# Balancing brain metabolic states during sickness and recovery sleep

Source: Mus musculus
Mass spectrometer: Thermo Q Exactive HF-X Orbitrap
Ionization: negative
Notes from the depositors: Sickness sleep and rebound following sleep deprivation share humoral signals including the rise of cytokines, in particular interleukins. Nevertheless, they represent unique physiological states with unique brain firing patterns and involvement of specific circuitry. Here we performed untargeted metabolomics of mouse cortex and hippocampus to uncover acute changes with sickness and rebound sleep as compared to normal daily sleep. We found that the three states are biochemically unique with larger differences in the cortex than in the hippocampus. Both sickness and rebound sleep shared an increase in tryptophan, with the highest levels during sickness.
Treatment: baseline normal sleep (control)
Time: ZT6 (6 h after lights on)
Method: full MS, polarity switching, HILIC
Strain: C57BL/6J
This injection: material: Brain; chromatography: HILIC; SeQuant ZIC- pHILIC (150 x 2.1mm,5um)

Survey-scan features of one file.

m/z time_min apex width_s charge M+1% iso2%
143.108 15.80 3.2e6 32 - - -
258.913 15.80 2.5e6 3 - - -
592.831 15.80 2.1e6 6 - - -
234.923 15.80 8.9e5 120 - - -
162.960 15.80 8.6e5 3 - - -
768.796 15.80 5.4e5 6 - - -
790.778 15.80 4.1e5 5 - - -
669.822 15.80 3.4e5 5 - - -
691.804 15.80 2.7e5 5 - - -
581.840 15.80 2.7e5 5 - - -
680.813 15.80 2.6e5 5 - - -
779.787 15.80 1.9e5 5 - - -
614.813 15.82 1.4e6 6 - - -
636.795 15.82 1.4e6 6 - - -
834.742 15.82 2.9e5 5 - - -
856.723 15.82 2.2e5 5 - - -
306.903 15.82 1.8e5 6 - - -
438.848 15.84 2.6e6 7 - - -
427.857 15.84 9.4e5 6 - - -
548.813 15.84 6.6e5 5 - - -
537.822 15.84 6.5e5 6 - - -
570.795 15.84 5.8e5 8 - - -
478.841 15.84 5.2e5 7 - - -
647.786 15.84 4.8e5 5 - - -
559.803 15.84 4.7e5 6 - - -
328.884 15.84 4.6e5 6 - - -
669.768 15.84 4.0e5 5 - - -
317.893 15.84 3.4e5 6 - - -
746.760 15.84 1.9e5 5 - - -
449.840 15.84 1.7e5 5 - - -
460.830 15.86 1.6e6 7 - - -
298.905 15.86 1.5e6 26 - - -
392.858 15.86 1.1e6 7 - - -
403.848 15.86 9.6e5 6 - - -
680.759 15.86 6.7e5 6 - - -
482.812 15.86 6.4e5 6 - - -
471.821 15.86 6.0e5 6 - - -
581.786 15.86 5.9e5 5 - - -
566.795 15.86 5.9e5 7 - - -
291.899 15.86 5.8e5 7 - - -
524.803 15.86 5.7e5 5 - - -
544.813 15.86 5.6e5 7 - - -
359.872 15.86 5.5e5 6 - - -
500.823 15.86 5.3e5 7 - - -
702.741 15.86 4.6e5 6 - - -
614.759 15.86 4.4e5 5 - - -
603.768 15.86 4.1e5 6 - - -
592.777 15.86 4.0e5 5 - - -
339.875 15.86 4.0e5 6 - - -
412.854 15.86 3.5e5 6 - - -
724.723 15.86 3.4e5 5 - - -
350.866 15.86 3.3e5 6 - - -
282.894 15.86 2.6e5 8 - - -
577.786 15.86 2.2e5 5 - - -
502.809 15.86 2.2e5 3 - - -
445.840 15.86 2.0e5 6 - - -
641.759 15.86 2.0e5 5 - - -
324.885 15.87 2.5e6 24 - - -
364.877 15.87 2.0e6 24 - - -
346.867 15.87 1.7e6 8 - - -
467.822 15.87 1.4e6 5 - - -
388.858 15.87 1.3e6 10 - - -
335.876 15.87 1.1e6 8 - - -
478.813 15.87 1.0e6 7 - - -
456.831 15.87 9.4e5 7 - - -
414.840 15.87 7.8e5 6 - - -
535.795 15.87 7.7e5 6 - - -
584.777 15.87 7.6e5 8 - - -
546.786 15.87 6.3e5 5 - - -
551.791 15.87 5.1e5 8 - - -
588.777 15.87 4.7e5 7 - - -
610.759 15.87 4.7e5 6 - - -
599.768 15.87 3.8e5 7 - - -
423.845 15.87 3.8e5 6 - - -
377.867 15.87 3.3e5 9 - - -
656.751 15.87 2.9e5 5 - - -
302.890 15.87 2.6e5 10 - - -
652.751 15.87 2.5e5 5 - - -
606.787 15.87 2.2e5 6 - - -
338.898 15.87 2.2e5 23 - - -
667.741 15.87 2.0e5 5 - - -
630.755 15.87 2.0e5 6 - - -
498.809 15.87 1.8e5 9 - - -
280.895 15.87 1.8e5 24 - - -
399.849 15.89 1.9e6 9 1 7 -
452.831 15.89 1.8e6 9 - - -
419.845 15.89 1.5e6 12 - - -
531.795 15.89 7.2e5 7 - - -
520.804 15.89 7.0e5 7 - - -
366.863 15.89 6.6e5 9 - - -
637.760 15.89 5.3e5 9 - - -
604.773 15.89 4.3e5 7 - - -
573.786 15.89 3.9e5 8 - - -
663.741 15.89 3.4e5 7 - - -
716.723 15.89 2.5e5 6 - - -
494.823 15.89 2.4e5 19 - - -
769.706 15.89 1.9e5 5 - - -
710.738 15.89 1.9e5 19 - - -
626.769 15.89 1.7e5 9 - - -
679.751 15.89 1.4e5 8 - - -
